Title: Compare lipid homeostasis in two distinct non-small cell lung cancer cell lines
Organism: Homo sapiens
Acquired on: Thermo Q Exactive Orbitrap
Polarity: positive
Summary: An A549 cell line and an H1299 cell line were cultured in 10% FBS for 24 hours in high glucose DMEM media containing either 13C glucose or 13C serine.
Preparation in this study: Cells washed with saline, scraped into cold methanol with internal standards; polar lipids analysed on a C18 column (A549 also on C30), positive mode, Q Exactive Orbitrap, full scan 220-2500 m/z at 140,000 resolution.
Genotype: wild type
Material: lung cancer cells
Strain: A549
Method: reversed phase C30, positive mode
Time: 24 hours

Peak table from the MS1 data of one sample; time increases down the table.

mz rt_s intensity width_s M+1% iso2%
726.5402 1108 3.6e6 10 44 -
744.5540 1109 2.8e7 7 45 20
747.5641 1109 2.5e7 8 39 23
836.6160 1109 4.0e6 14 - -
819.6339 1109 2.0e6 13 - -
812.6114 1112 9.1e6 14 - -
781.5974 1112 3.5e6 7 62 70
768.5539 1113 1.1e8 7 48 19
771.5641 1113 2.5e7 7 44 33
815.6221 1113 7.8e6 16 49 -
817.6313 1113 3.8e6 18 51 -
738.5433 1113 3.2e6 7 47 19
779.5902 1113 3.1e6 7 - -
780.5932 1113 3.1e6 7 - -
778.5857 1113 3.0e6 7 - -
777.5830 1113 2.4e6 6 - -
776.5803 1113 2.3e6 6 - -
741.5535 1113 2.0e6 7 36 25
627.5349 1113 1.9e6 7 49 22
1536.0953 1113 1.5e6 5 95 84
785.6105 1113 1.5e6 7 - -
751.5951 1114 1.6e6 7 42 -
537.5355 1118 3.2e6 7 30 9
560.4708 1119 2.6e6 8 35 -
793.5694 1119 2.3e6 20 - -
582.5933 1119 1.4e6 7 36 -
625.5751 1120 2.2e6 7 58 13
790.5592 1121 5.7e6 20 51 25
670.6346 1121 5.3e6 9 49 14
733.6220 1121 2.8e6 9 47 19
755.5675 1122 2.8e6 8 44 48
752.5582 1122 4.1e6 9 48 24
732.6888 1123 8.4e6 301 17 3
1011.9067 1123 6.1e6 8 66 21
726.5434 1123 5.8e6 7 46 27
1056.9649 1123 3.2e6 11 84 28
729.5533 1124 2.2e6 7 37 23
776.5589 1126 1.0e7 7 49 19
779.5691 1126 6.3e6 6 45 41
708.5114 1127 4.0e6 50 47 13
758.2216 1129 4.7e6 6 - -
759.2222 1129 3.7e6 6 75 35
751.5939 1129 1.5e6 10 46 -
774.6007 1129 1.3e7 10 52 24
777.6107 1129 1.1e7 11 47 33
800.6171 1129 4.3e6 10 46 27
803.6275 1129 3.4e6 14 59 47
719.5768 1129 2.6e6 9 - -
841.6408 1129 1.8e6 12 55 74
785.6378 1129 1.7e6 12 65 88
839.6313 1129 1.6e6 11 77 -
726.6009 1130 1.5e6 9 66 -
794.5707 1131 2.6e6 7 58 -
718.5746 1132 5.3e6 9 - -
744.5903 1133 1.8e7 10 49 -
770.5690 1133 3.0e6 9 65 35
735.5633 1133 2.0e6 8 33 -
728.6084 1133 1.7e6 9 - -
732.5518 1134 2.9e6 7 40 -
702.5436 1135 2.5e7 8 42 15
705.5531 1135 6.3e6 8 49 22
731.5705 1135 2.2e6 9 - -
713.5805 1135 1.8e6 8 64 95
711.5728 1135 1.5e6 8 - -
728.5594 1137 6.1e6 9 46 19
794.6052 1138 3.7e6 9 40 -
741.6876 1138 2.1e6 6 - -
752.5588 1139 5.2e7 7 46 17
755.5686 1139 2.6e7 6 45 34
765.6023 1139 3.7e6 7 - -
767.6084 1140 3.1e6 7 - -
761.6561 1140 1.8e6 11 - -
786.7444 1140 1.7e6 8 72 -
754.6319 1140 1.5e6 11 - -
746.6069 1140 2.0e7 12 50 16
749.6157 1140 1.0e7 11 46 21
772.6215 1140 6.1e6 11 - -
720.5897 1140 4.0e6 11 43 18
757.6419 1140 2.8e6 12 69 96
731.6272 1140 1.6e6 11 62 103
753.6288 1140 1.5e6 11 - -
723.6014 1145 3.2e6 17 55 -
796.5841 1145 2.5e6 5 53 35
838.6323 1145 2.3e6 10 - -
799.6318 1145 2.0e6 6 - -
799.5939 1145 1.4e6 5 31 54
796.6216 1146 3.1e6 7 54 18
773.5828 1146 1.5e6 13 - -
770.5698 1148 8.4e6 7 49 -
697.3657 1149 3.4e6 6 29 -
785.6500 1151 2.1e6 8 52 30
768.5537 1153 2.1e6 6 62 -
700.6713 1153 1.6e6 11 - -
686.6555 1154 2.3e7 9 43 13
641.5979 1154 1.5e7 9 45 11
814.6322 1154 1.3e7 11 55 37
817.6419 1154 9.0e6 12 52 63
621.6292 1154 6.7e6 9 44 10
658.6247 1154 6.1e6 9 48 13
771.6308 1154 4.5e6 11 - -
